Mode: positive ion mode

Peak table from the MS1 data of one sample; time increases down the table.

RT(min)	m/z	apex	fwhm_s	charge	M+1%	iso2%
16.68	448.386	8.7e1	8	-	-	-
16.68	583.590	8.5e1	3	-	-	-
16.68	460.384	8.0e1	12	-	-	-
16.68	291.258	4.9e1	15	-	-	-
16.69	441.370	1.4e2	5	-	-	-
16.69	455.401	1.4e2	9	-	-	-
16.69	627.545	1.2e2	4	-	-	-
16.69	501.417	1.2e2	2	-	-	-
16.69	514.441	9.7e1	6	-	-	-
16.69	695.595	8.4e1	3	-	-	-
16.69	579.475	7.6e1	4	-	-	-
16.69	395.337	6.2e1	9	-	-	-
16.69	427.391	5.5e1	4	-	-	-
16.69	761.585	5.5e1	4	-	-	-
16.69	542.574	5.3e1	9	-	-	-
16.69	621.420	4.5e1	5	-	-	-
16.70	586.524	1.7e2	9	-	-	-
16.70	523.491	1.7e2	4	-	-	-
16.70	479.435	1.3e2	7	-	-	-
16.70	394.336	1.1e2	4	-	-	-
16.70	457.357	7.9e1	8	-	-	-
16.70	500.422	7.4e1	7	-	-	-
16.70	426.396	6.7e1	5	-	-	-
16.70	419.351	6.7e1	5	-	-	-
16.70	458.374	5.7e1	8	-	-	-
16.70	514.536	5.6e1	8	-	-	-
16.70	694.723	5.2e1	3	-	-	-
16.70	383.332	5.0e1	14	-	-	-
16.71	558.497	1.6e2	6	-	-	-
16.71	647.621	1.1e2	11	-	-	-
16.71	680.694	8.7e1	2	-	-	-
16.71	701.570	8.3e1	5	-	-	-
16.71	639.539	8.0e1	3	-	-	-
16.71	389.294	5.8e1	12	-	-	-
16.71	217.107	5.4e1	5	-	-	-
16.72	640.566	1.4e2	5	-	-	-
16.72	645.573	1.3e2	5	-	-	-
16.72	682.616	1.1e2	6	-	-	-
16.72	425.378	1.1e2	7	-	-	-
16.72	517.452	1.0e2	4	-	-	-
16.72	403.304	7.2e1	5	-	-	-
16.73	584.511	1.7e2	7	-	-	-
16.73	518.471	1.5e2	3	-	-	-
16.73	479.425	1.5e2	9	-	-	-
16.73	643.553	1.2e2	5	-	-	-
16.73	511.510	9.7e1	4	-	-	-
16.73	583.489	9.4e1	4	-	-	-
16.73	486.405	8.1e1	6	-	-	-
16.73	456.452	6.6e1	10	-	-	-
16.73	368.316	6.2e1	11	-	-	-
16.73	774.622	5.1e1	6	-	-	-
16.74	700.581	1.6e2	4	-	-	-
16.74	478.438	1.4e2	20	-	-	-
16.74	491.432	1.4e2	6	-	-	-
16.74	557.458	1.4e2	5	-	-	-
16.74	638.649	1.4e2	8	-	-	-
16.74	702.542	1.2e2	18	-	-	-
16.74	439.403	9.4e1	3	-	-	-
16.74	597.498	9.4e1	5	-	-	-
16.74	497.481	9.3e1	2	-	-	-
16.74	610.513	8.4e1	8	-	-	-
16.74	729.620	7.8e1	4	-	-	-
16.74	500.410	7.0e1	9	-	-	-
16.74	714.691	6.5e1	4	-	-	-
16.74	434.374	6.4e1	19	-	-	-
16.74	761.605	5.5e1	5	-	-	-
16.74	732.731	5.3e1	5	-	-	-
16.74	412.393	5.3e1	4	-	-	-
16.74	613.525	1.4e2	13	-	-	-
16.74	540.450	1.1e2	8	-	-	-
16.74	690.681	1.1e2	7	-	-	-
16.74	421.354	7.8e1	3	-	-	-
16.74	675.662	6.5e1	3	-	-	-
16.74	444.356	5.9e1	11	-	-	-
16.74	718.721	5.7e1	6	-	-	-
16.74	363.291	5.0e1	3	-	-	-
16.75	662.649	1.7e2	15	-	-	-
16.75	587.504	1.6e2	10	-	-	-
16.75	453.414	1.1e2	12	-	-	-
16.75	435.373	1.0e2	22	-	-	-
16.75	617.581	9.3e1	5	-	-	-
16.75	454.443	9.2e1	6	-	-	-
16.75	713.604	8.9e1	5	-	-	-
16.75	772.601	8.1e1	12	1	73	-
16.75	273.174	7.7e1	42	-	-	-
16.75	717.570	7.4e1	3	-	-	-
16.75	777.559	5.7e1	5	-	-	-
16.75	402.298	5.5e1	5	-	-	-
16.75	336.303	4.7e1	8	-	-	-
16.76	593.581	1.7e2	11	-	-	-
16.76	490.432	1.4e2	8	-	-	-
16.76	545.477	1.4e2	7	-	-	-
16.76	357.269	1.3e2	60	-	-	-
16.76	498.499	1.1e2	5	-	-	-
16.76	422.373	9.1e1	7	-	-	-
16.76	624.543	8.6e1	3	-	-	-
16.76	637.644	8.6e1	8	-	-	-
16.76	366.325	8.2e1	4	-	-	-
16.76	716.695	6.5e1	7	-	-	-
16.76	716.561	6.3e1	5	-	-	-
16.76	355.305	5.6e1	6	-	-	-
16.77	558.490	1.7e2	8	-	-	-
16.77	676.655	1.4e2	7	1	66	-
16.77	380.328	9.3e1	18	-	-	-
16.77	554.449	7.8e1	4	-	-	-
16.77	758.608	4.6e1	4	-	-	-
16.77	771.622	4.4e1	5	-	-	-
16.78	569.484	1.4e2	6	-	-	-
16.78	503.430	1.3e2	7	-	-	-
16.78	415.309	9.9e1	6	-	-	-
16.78	706.684	9.5e1	4	-	-	-
16.78	453.422	9.3e1	6	-	-	-
16.78	651.660	8.7e1	12	-	-	-
16.78	853.247	6.0e1	3	-	-	-
16.78	667.683	4.5e1	5	-	-	-
16.79	410.356	1.5e2	9	-	-	-
16.79	850.252	1.4e2	5	1	67	66
16.79	619.593	1.4e2	3	-	-	-
16.79	513.426	1.3e2	7	-	-	-
16.79	625.515	8.7e1	5	-	-	-
16.79	760.591	7.3e1	9	-	-	-
16.79	725.624	7.0e1	4	-	-	-
16.79	660.505	6.6e1	5	-	-	-
16.79	458.381	6.5e1	4	-	-	-
16.79	703.687	6.0e1	6	-	-	-
16.79	533.478	1.5e2	9	-	-	-
16.79	505.442	1.5e2	6	-	-	-
16.79	659.539	1.3e2	3	-	-	-
16.79	467.428	1.3e2	10	-	-	-
16.79	495.468	1.3e2	4	-	-	-
16.79	678.664	1.3e2	7	-	-	-
16.79	511.502	1.2e2	11	-	-	-
16.79	641.553	1.1e2	8	-	-	-
16.79	525.519	1.1e2	4	-	-	-
16.79	597.619	7.8e1	16	-	-	-
16.79	570.604	7.2e1	11	-	-	-
16.79	377.310	7.1e1	8	-	-	-
16.79	527.543	6.5e1	20	-	-	-
16.80	557.467	1.5e2	7	-	-	-
16.80	699.593	1.2e2	10	-	-	-
16.80	490.436	1.2e2	6	-	-	-
16.80	623.624	1.2e2	3	-	-	-
16.80	701.600	1.2e2	7	-	-	-
16.80	484.493	8.2e1	8	-	-	-
16.80	727.628	7.9e1	14	-	-	-
16.80	541.557	7.5e1	9	-	-	-
16.80	426.402	7.5e1	5	-	-	-
16.80	397.348	6.5e1	10	-	-	-
16.81	542.448	1.7e2	7	-	-	-
16.81	601.521	1.6e2	5	-	-	-
16.81	454.380	1.4e2	5	-	-	-
16.81	685.588	1.3e2	5	-	-	-
16.81	516.450	1.3e2	23	-	-	-
16.81	726.640	1.2e2	22	-	-	-
16.81	655.564	1.2e2	9	-	-	-
16.81	690.671	1.2e2	5	-	-	-
16.81	746.578	1.1e2	10	-	-	-
16.81	740.647	8.9e1	4	-	-	-
16.81	663.477	7.5e1	12	-	-	-
16.81	770.646	6.8e1	6	-	-	-
16.81	639.661	6.5e1	6	-	-	-
16.81	693.700	6.3e1	13	-	-	-
16.81	431.344	4.8e1	9	-	-	-
16.81	486.505	4.1e1	6	-	-	-
16.82	640.576	1.5e2	6	-	-	-
16.82	495.458	1.5e2	16	-	-	-
16.82	512.422	1.3e2	4	-	-	-
16.82	513.417	1.2e2	26	-	-	-
16.82	555.456	9.1e1	12	-	-	-
16.82	497.384	8.7e1	4	-	-	-
16.82	583.483	8.2e1	2	-	-	-
16.82	495.352	8.1e1	3	-	-	-
16.82	661.647	7.3e1	5	-	-	-
16.82	457.358	7.2e1	7	-	-	-
16.82	367.316	7.0e1	6	-	-	-
16.82	456.449	6.9e1	3	-	-	-
16.82	354.296	6.8e1	19	-	-	-
16.82	832.662	5.7e1	5	-	-	-
16.82	834.663	5.6e1	5	-	-	-
16.82	349.293	5.4e1	13	-	-	-
16.83	599.519	1.3e2	6	-	-	-
16.83	714.624	1.3e2	4	-	-	-
16.83	423.360	1.1e2	10	-	-	-
16.83	462.398	1.0e2	4	-	-	-
16.83	677.662	8.9e1	5	-	-	-
16.83	411.373	8.2e1	8	-	-	-
16.83	556.581	7.4e1	22	-	-	-
16.83	739.633	6.1e1	5	-	-	-
16.84	521.483	1.7e2	16	-	-	-
16.84	626.557	1.5e2	12	-	-	-
16.84	449.382	1.4e2	6	-	-	-
16.84	643.571	1.2e2	5	-	-	-
16.84	671.581	1.2e2	4	-	-	-
16.84	468.452	1.1e2	3	-	-	-
16.84	500.415	8.4e1	4	-	-	-
16.84	419.335	7.9e1	3	-	-	-
16.84	581.477	7.6e1	4	-	-	-
16.84	688.535	6.2e1	7	-	-	-
16.84	703.674	5.6e1	3	-	-	-
16.84	291.256	5.0e1	12	-	-	-
